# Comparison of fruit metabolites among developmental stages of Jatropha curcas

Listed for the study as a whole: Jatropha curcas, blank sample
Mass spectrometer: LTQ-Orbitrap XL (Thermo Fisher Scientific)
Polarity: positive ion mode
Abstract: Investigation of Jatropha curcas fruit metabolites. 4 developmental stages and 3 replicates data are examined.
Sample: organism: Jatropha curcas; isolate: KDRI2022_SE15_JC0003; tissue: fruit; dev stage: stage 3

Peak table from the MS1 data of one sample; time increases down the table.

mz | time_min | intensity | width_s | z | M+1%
1118.723 | 30.00 | 1.5e5 | 800 | 1 | 74
352.248 | 30.00 | 1.3e5 | 10 | 1 | 27
383.151 | 30.00 | 1.1e5 | 13 | 1 | 20
235.175 | 30.00 | 9.5e4 | 38 | - | -
235.170 | 30.00 | 9.5e4 | 11 | - | -
974.528 | 30.00 | 7.7e4 | 11 | 2 | 109
505.352 | 30.00 | 5.9e4 | 8 | - | -
196.618 | 30.00 | 4.9e4 | 10 | - | -
1146.754 | 30.00 | 4.2e4 | 126 | - | -
329.232 | 30.00 | 3.9e4 | 10 | - | -
195.138 | 30.03 | 4.2e5 | 10 | 1 | 11
399.196 | 30.03 | 2.3e5 | 11 | 1 | 19
204.607 | 30.03 | 1.9e5 | 10 | 2 | 17
657.457 | 30.03 | 1.9e5 | 10 | 1 | 40
367.188 | 30.03 | 1.4e5 | 10 | 1 | 27
374.290 | 30.03 | 1.4e5 | 10 | 1 | 27
211.169 | 30.03 | 1.2e5 | 13 | 1 | 13
681.415 | 30.03 | 1.2e5 | 10 | 1 | 39
674.484 | 30.03 | 8.1e4 | 10 | 1 | 35
184.093 | 30.03 | 7.3e4 | 8 | - | -
348.206 | 30.03 | 5.9e4 | 10 | 2 | 58
193.099 | 30.03 | 5.8e4 | 11 | - | -
360.274 | 30.03 | 5.3e4 | 10 | - | -
257.190 | 30.03 | 5.2e4 | 10 | - | -
193.159 | 30.03 | 4.9e4 | 11 | - | -
373.196 | 30.03 | 4.3e4 | 15 | - | -
711.377 | 30.03 | 4.1e4 | 8 | - | -
639.447 | 30.03 | 3.8e4 | 8 | - | -
235.187 | 30.13 | 5.4e4 | 26 | - | -
170.096 | 30.16 | 5.8e4 | 653 | - | -
570.325 | 30.29 | 3.8e4 | 49 | - | -
334.295 | 30.32 | 1.6e5 | 9 | 1 | 19
176.013 | 30.38 | 4.1e4 | 101 | - | -
411.951 | 30.38 | 4.1e4 | 19 | - | -
216.196 | 30.44 | 3.9e4 | 9 | - | -
235.176 | 30.47 | 7.5e4 | 11 | - | -
145.122 | 30.50 | 7.6e4 | 6 | - | -
235.176 | 30.54 | 9.9e4 | 7 | - | -
235.186 | 30.54 | 9.7e4 | 24 | - | -
127.112 | 30.54 | 4.8e4 | 9 | - | -
219.195 | 30.57 | 5.4e4 | 13 | - | -
553.595 | 30.60 | 5.1e4 | 41 | - | -
532.303 | 30.69 | 4.2e4 | 9 | - | -
502.696 | 30.72 | 6.8e4 | 11 | 2 | 44
486.687 | 30.75 | 1.8e5 | 9 | 2 | 57
956.403 | 30.75 | 1.1e5 | 11 | 1 | 36
479.693 | 30.75 | 7.6e4 | 11 | 2 | 43
494.673 | 30.75 | 7.5e4 | 11 | 2 | 66
951.447 | 30.75 | 6.8e4 | 11 | 1 | 55
478.698 | 30.75 | 5.7e4 | 11 | 2 | 65
235.189 | 30.91 | 5.0e4 | 37 | - | -
130.526 | 31.06 | 4.9e4 | 159 | - | -
551.351 | 31.15 | 1.4e5 | 865 | - | -
235.175 | 31.15 | 7.2e4 | 34 | - | -
469.354 | 31.15 | 6.3e4 | 445 | - | -
546.612 | 31.19 | 6.8e4 | 19 | - | -
195.138 | 31.25 | 7.9e4 | 13 | - | -
535.270 | 31.25 | 4.0e4 | 24 | - | -
353.230 | 31.31 | 9.9e4 | 11 | 1 | 17
313.237 | 31.31 | 9.7e4 | 11 | 1 | 22
348.274 | 31.34 | 4.4e5 | 13 | 1 | 17
295.227 | 31.34 | 3.1e5 | 11 | 1 | 19
213.149 | 31.34 | 2.6e5 | 11 | 1 | 9
195.138 | 31.34 | 2.3e5 | 7 | 1 | 10
205.614 | 31.34 | 8.4e4 | 9 | 2 | 26
401.211 | 31.34 | 6.2e4 | 13 | 1 | 19
534.936 | 31.34 | 5.3e4 | 17 | - | -
235.175 | 31.44 | 8.5e4 | 41 | - | -
411.700 | 31.56 | 4.0e4 | 15 | - | -
478.293 | 31.59 | 3.9e4 | 41 | 1 | 33
415.448 | 31.62 | 6.0e4 | 15 | - | -
269.174 | 31.65 | 1.0e5 | 9 | - | -
415.197 | 31.65 | 7.6e4 | 30 | - | -
244.191 | 31.75 | 3.9e5 | 11 | 1 | 15
226.180 | 31.75 | 7.8e4 | 13 | 1 | 15
293.211 | 31.75 | 4.5e4 | 11 | - | -
235.169 | 31.87 | 3.8e4 | 36 | - | -
145.050 | 31.93 | 1.2e5 | 202 | - | -
125.986 | 32.09 | 5.8e4 | 296 | - | -
171.149 | 32.15 | 3.1e5 | 64 | - | -
177.034 | 32.15 | 8.7e4 | 103 | - | -
819.916 | 32.15 | 4.1e4 | 37 | - | -
127.039 | 32.18 | 6.6e4 | 321 | - | -
130.526 | 32.18 | 4.8e4 | 39 | - | -
191.164 | 32.28 | 4.1e4 | 13 | - | -
235.176 | 32.34 | 7.6e4 | 19 | - | -
378.045 | 32.34 | 3.8e4 | 99 | - | -
236.178 | 32.37 | 6.9e4 | 283 | - | -
167.013 | 32.40 | 6.2e4 | 700 | - | -
235.171 | 32.40 | 3.9e4 | 19 | - | -
415.699 | 32.40 | 3.9e4 | 7 | - | -
158.003 | 32.43 | 4.5e5 | 9 | - | -
545.944 | 32.43 | 1.5e5 | 608 | - | -
235.186 | 32.43 | 8.6e4 | 77 | - | -
235.175 | 32.43 | 8.4e4 | 81 | - | -
235.176 | 32.68 | 8.4e4 | 24 | - | -
535.270 | 32.68 | 5.9e4 | 9 | - | -
223.096 | 32.75 | 3.8e4 | 13 | - | -
289.237 | 32.78 | 4.1e4 | 13 | - | -
369.227 | 32.84 | 4.0e4 | 9 | - | -
191.164 | 32.87 | 2.5e5 | 13 | 1 | 13
214.180 | 32.87 | 9.3e4 | 21 | - | -
213.146 | 32.90 | 6.6e4 | 13 | - | -
115.112 | 32.90 | 4.9e4 | 13 | - | -
466.293 | 32.93 | 5.9e4 | 64 | - | -
553.261 | 32.93 | 5.4e4 | 84 | - | -
309.206 | 32.99 | 4.0e4 | 15 | - | -
171.149 | 33.03 | 2.8e5 | 11 | - | -
449.266 | 33.06 | 1.6e5 | 77 | 1 | 25
534.937 | 33.46 | 6.0e4 | 35 | - | -
235.175 | 33.56 | 8.2e4 | 53 | - | -
316.285 | 33.83 | 1.4e5 | 9 | 1 | 22
130.526 | 33.86 | 4.0e4 | 159 | - | -
338.277 | 33.92 | 8.2e4 | 80 | - | -
360.274 | 33.98 | 6.0e4 | 21 | 1 | 29
365.230 | 33.98 | 4.4e4 | 13 | - | -
325.237 | 33.98 | 3.8e4 | 11 | - | -
1028.038 | 34.01 | 9.0e4 | 78 | 2 | 66
275.200 | 34.01 | 6.3e4 | 11 | 1 | 27
307.227 | 34.01 | 5.3e4 | 9 | - | -
293.211 | 34.01 | 4.9e4 | 13 | - | -
227.164 | 34.01 | 3.9e4 | 13 | - | -
304.285 | 34.04 | 6.8e4 | 11 | - | -
869.494 | 34.07 | 1.2e5 | 50 | 1 | 45
1043.524 | 34.07 | 4.6e4 | 54 | 1 | 52
235.186 | 34.10 | 8.1e4 | 116 | - | -
337.274 | 34.13 | 3.5e5 | 85 | - | -
235.175 | 34.13 | 7.6e4 | 47 | - | -
473.206 | 34.13 | 6.8e4 | 87 | - | -
457.232 | 34.19 | 1.8e5 | 89 | 1 | 28
227.125 | 34.19 | 1.7e5 | 13 | 1 | 11
222.170 | 34.19 | 1.0e5 | 14 | - | -
1027.537 | 34.19 | 8.5e4 | 65 | - | -
250.201 | 34.22 | 4.5e4 | 14 | - | -
237.102 | 34.25 | 7.2e4 | 61 | - | -
535.271 | 34.25 | 6.1e4 | 18 | 3 | 59
223.096 | 34.25 | 5.3e4 | 14 | - | -
316.284 | 34.34 | 1.7e5 | 11 | 1 | 19
343.295 | 34.58 | 9.0e4 | 13 | 1 | 16
345.060 | 34.61 | 6.7e4 | 13 | 1 | 16
324.217 | 34.64 | 5.1e4 | 11 | 1 | 18
235.175 | 34.76 | 7.3e4 | 78 | - | -
464.421 | 34.86 | 1.0e5 | 11 | 1 | 31
459.488 | 34.86 | 5.2e4 | 11 | - | -
509.287 | 34.92 | 7.6e4 | 34 | - | -
534.936 | 34.92 | 5.6e4 | 37 | - | -
199.133 | 35.01 | 6.5e4 | 15 | - | -
223.064 | 35.14 | 1.8e5 | 13 | - | -
228.269 | 35.14 | 1.0e5 | 25 | 1 | 18
1141.658 | 35.17 | 3.8e4 | 356 | - | -
213.149 | 35.23 | 1.8e5 | 11 | 1 | 15
195.138 | 35.23 | 1.3e5 | 11 | - | -
1139.652 | 35.27 | 1.4e5 | 468 | - | -
541.281 | 35.30 | 3.6e5 | 666 | 1 | 4
235.169 | 35.36 | 4.2e4 | 30 | - | -
415.448 | 35.42 | 6.5e4 | 37 | - | -
104.107 | 35.58 | 1.2e5 | 37 | - | -
235.186 | 35.58 | 9.8e4 | 95 | 1 | 16
273.253 | 35.58 | 6.6e4 | 24 | 1 | 27
266.152 | 35.61 | 4.3e4 | 20 | - | -
534.936 | 35.64 | 6.6e4 | 11 | 1 | 24
235.187 | 35.64 | 6.1e4 | 26 | 1 | 26
250.178 | 35.67 | 1.4e5 | 20 | 1 | 16
541.949 | 35.67 | 4.1e4 | 88 | - | -
125.986 | 35.70 | 4.3e4 | 103 | - | -
318.300 | 35.73 | 8.0e4 | 13 | 1 | 23
1126.688 | 35.73 | 4.7e4 | 130 | - | -
235.176 | 35.76 | 9.4e4 | 65 | - | -
546.319 | 35.89 | 2.0e5 | 15 | 1 | 32
102.128 | 35.92 | 1.9e5 | 385 | - | -
535.270 | 35.92 | 4.9e4 | 13 | - | -
546.278 | 36.01 | 1.1e5 | 410 | - | -
551.853 | 36.07 | 9.1e4 | 412 | - | -
425.266 | 36.17 | 4.4e4 | 29 | - | -
322.295 | 36.17 | 4.4e4 | 16 | - | -
287.162 | 36.20 | 4.2e5 | 19 | 1 | 14
173.154 | 36.20 | 3.1e5 | 19 | 1 | 11
350.290 | 36.20 | 5.7e4 | 17 | 1 | 21
336.274 | 36.20 | 5.1e4 | 17 | - | -
115.112 | 36.23 | 1.1e5 | 17 | - | -
249.214 | 36.23 | 6.8e4 | 12 | - | -
249.212 | 36.23 | 6.4e4 | 17 | - | -
249.201 | 36.27 | 7.3e4 | 17 | - | -
249.199 | 36.27 | 6.9e4 | 17 | - | -
552.355 | 36.27 | 3.8e4 | 46 | - | -
328.248 | 36.33 | 4.3e5 | 12 | 1 | 19
293.211 | 36.33 | 3.7e5 | 14 | 1 | 19
333.204 | 36.33 | 1.9e5 | 14 | 1 | 16
275.201 | 36.33 | 1.9e5 | 14 | 1 | 19
349.178 | 36.33 | 1.1e5 | 12 | - | -
342.264 | 36.33 | 4.9e4 | 10 | - | -
356.279 | 36.36 | 5.0e4 | 12 | - | -
353.269 | 36.39 | 4.7e5 | 12 | 1 | 19
699.356 | 36.39 | 4.2e5 | 10 | 1 | 35
515.321 | 36.39 | 2.0e5 | 10 | 1 | 32
715.330 | 36.39 | 1.1e5 | 12 | 1 | 36
366.150 | 36.39 | 1.1e5 | 12 | 2 | 41
1140.655 | 36.39 | 9.7e4 | 395 | - | -
335.258 | 36.39 | 8.0e4 | 10 | - | -
350.176 | 36.39 | 8.0e4 | 12 | 2 | 27
